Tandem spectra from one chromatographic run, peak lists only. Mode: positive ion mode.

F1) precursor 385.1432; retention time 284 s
peak_mz	Rel. Int.
124.076	127
180.102	999
303.171	304

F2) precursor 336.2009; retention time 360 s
peak_mz	Rel. Int.
89.043	999
165.091	230
261.149	34
290.212	23
336.200	844

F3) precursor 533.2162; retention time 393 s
peak_mz	Rel. Int.
142.939	999
413.267	132
533.217	216

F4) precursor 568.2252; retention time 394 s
peak_mz	Rel. Int.
393.210	255
411.221	622
429.231	410
447.242	387
465.252	40
491.181	61
509.189	207
527.200	999
545.210	218
568.224	23

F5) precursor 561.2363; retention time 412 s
peak_mz	Rel. Int.
87.980	30
116.904	26
162.821	27
187.947	29
356.869	34
431.277	389
469.222	55
487.236	170
497.221	43
515.230	999
533.239	221

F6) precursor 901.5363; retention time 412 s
peak_mz	Rel. Int.
387.221	38
393.210	49
411.222	164
429.232	315
447.179	26
447.242	799
447.306	21
465.253	999
465.324	20
483.261	34
488.268	40
855.528	425
873.542	71

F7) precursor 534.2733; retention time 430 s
peak_mz	Rel. Int.
393.209	24
411.221	70
429.232	208
447.242	547
465.253	999
483.264	69
488.269	35
493.248	134
511.258	144

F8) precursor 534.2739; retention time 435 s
peak_mz	Rel. Int.
194.937	36
241.113	21
262.924	49
309.966	21
411.223	99
429.231	235
447.243	436
465.185	39
465.253	999
483.264	156
488.269	47
493.248	121
511.258	131
516.345	23

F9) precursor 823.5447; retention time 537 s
peak_mz	Rel. Int.
86.975	25
91.925	57
244.803	30
345.171	29
395.226	83
413.237	464
431.247	751
449.258	999
467.268	183
478.827	29
683.908	30
823.540	572

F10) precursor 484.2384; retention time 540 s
peak_mz	Rel. Int.
88.040	27
124.938	69
167.980	288
185.990	34
216.986	24
234.996	27
299.259	61
423.189	999
438.268	205
441.199	35
484.242	427

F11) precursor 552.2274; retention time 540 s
peak_mz	Rel. Int.
89.061	23
112.932	21
124.938	52
136.112	82
137.116	32
167.980	315
180.102	150
181.105	56
185.991	32
259.180	61
260.184	63
423.188	999
424.923	22
438.267	52
467.659	23
484.242	809

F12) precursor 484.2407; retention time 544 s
peak_mz	Rel. Int.
124.938	61
167.980	276
185.991	33
423.189	999
438.268	29
441.199	34
484.242	401

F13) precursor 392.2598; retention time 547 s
peak_mz	Rel. Int.
85.029	17
87.027	100
90.977	19
105.037	24
133.032	609
149.024	94
150.027	62
260.238	515
282.906	15
310.052	22
392.262	999

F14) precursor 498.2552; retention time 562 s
peak_mz	Rel. Int.
86.097	47
104.108	219
105.111	90
124.938	71
125.000	24
167.980	311
184.074	241
185.077	107
185.991	24
186.078	85
313.273	21
326.277	27
437.204	999
437.267	22
455.214	29
480.337	29
498.257	420

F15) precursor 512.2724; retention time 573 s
peak_mz	Rel. Int.
88.040	74
106.051	30
124.938	67
142.027	178
155.011	70
167.980	313
171.916	28
184.075	55
185.991	44
186.077	28
237.146	27
242.909	29
313.246	28
327.290	201
340.290	58
451.220	999
469.231	35
512.274	496

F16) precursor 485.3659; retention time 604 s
peak_mz	Rel. Int.
187.037	121
313.275	9
321.277	147
467.348	16
485.365	999

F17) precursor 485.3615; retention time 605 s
peak_mz	Rel. Int.
187.037	746
321.277	999
485.362	638

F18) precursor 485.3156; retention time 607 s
peak_mz	Rel. Int.
187.037	706
321.277	999
485.317	685

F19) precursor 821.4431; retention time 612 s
peak_mz	Rel. Int.
91.924	62
237.104	110
251.118	74
283.018	74
297.124	778
310.134	71
349.278	56
350.700	54
507.203	228
538.648	59
561.509	155
580.234	300
581.240	224
593.242	155
597.960	69
605.890	60
785.426	999

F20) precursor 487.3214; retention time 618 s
peak_mz	Rel. Int.
95.086	54
109.101	33
189.053	78
197.081	153
202.123	82
203.126	78
218.154	98
219.158	70
321.277	347
410.276	37
469.370	999

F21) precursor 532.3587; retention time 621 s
peak_mz	Rel. Int.
95.086	43
112.921	33
120.967	958
164.008	999
197.081	276
253.217	39
411.116	50
464.284	112
489.296	69
532.366	73

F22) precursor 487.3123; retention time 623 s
peak_mz	Rel. Int.
197.081	91
469.366	999
487.319	269

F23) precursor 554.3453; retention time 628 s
peak_mz	Rel. Int.
81.071	24
88.040	108
90.978	26
95.086	35
104.108	21
106.051	37
124.938	769
142.948	75
155.011	59
167.980	338
184.075	30
185.991	759
349.211	24
350.215	169
369.337	180
485.360	45
486.291	33
486.364	999

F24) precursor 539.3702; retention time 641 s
peak_mz	Rel. Int.
90.977	24
253.195	33
471.382	999
493.363	105
539.372	140

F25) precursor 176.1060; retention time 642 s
peak_mz	Rel. Int.
82.053	70
93.045	43
94.053	145
95.061	39
108.069	46
109.040	25
134.072	444
135.079	999
136.075	26
153.090	39
176.106	407

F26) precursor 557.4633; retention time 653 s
peak_mz	Rel. Int.
81.071	48
95.061	23
95.086	45
107.086	21
109.102	36
111.093	49
112.087	999
119.086	28
133.102	28
164.083	24
165.091	48
428.366	110
557.464	189

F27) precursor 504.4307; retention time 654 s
peak_mz	Rel. Int.
91.921	34
120.073	20
164.083	243
165.091	512
166.096	23
205.123	76
428.366	999
446.375	534

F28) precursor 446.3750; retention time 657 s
peak_mz	Rel. Int.
91.922	33
109.102	32
121.066	25
136.088	40
151.075	21
164.083	320
165.091	827
166.095	694
167.097	218
205.123	74
206.126	76
207.129	50
428.363	50
430.372	999

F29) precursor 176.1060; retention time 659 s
peak_mz	Rel. Int.
82.053	76
93.045	44
94.053	144
95.061	44
108.069	49
109.040	24
134.072	455
135.079	999
136.075	24
153.090	39
176.106	413

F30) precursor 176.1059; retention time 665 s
peak_mz	Rel. Int.
82.053	68
93.045	44
94.053	156
95.061	42
108.069	48
109.040	25
134.071	462
135.079	999
136.074	22
153.090	35
176.106	404

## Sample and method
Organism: Mus musculus
MS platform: Q Exactive
Sample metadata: extract: methanol-water (4:1); time: day 75; treatment: iron-deficient diet; material: feces; health: healthy; method: C18 reverse phase, positive ESI, Q Exactive
Project: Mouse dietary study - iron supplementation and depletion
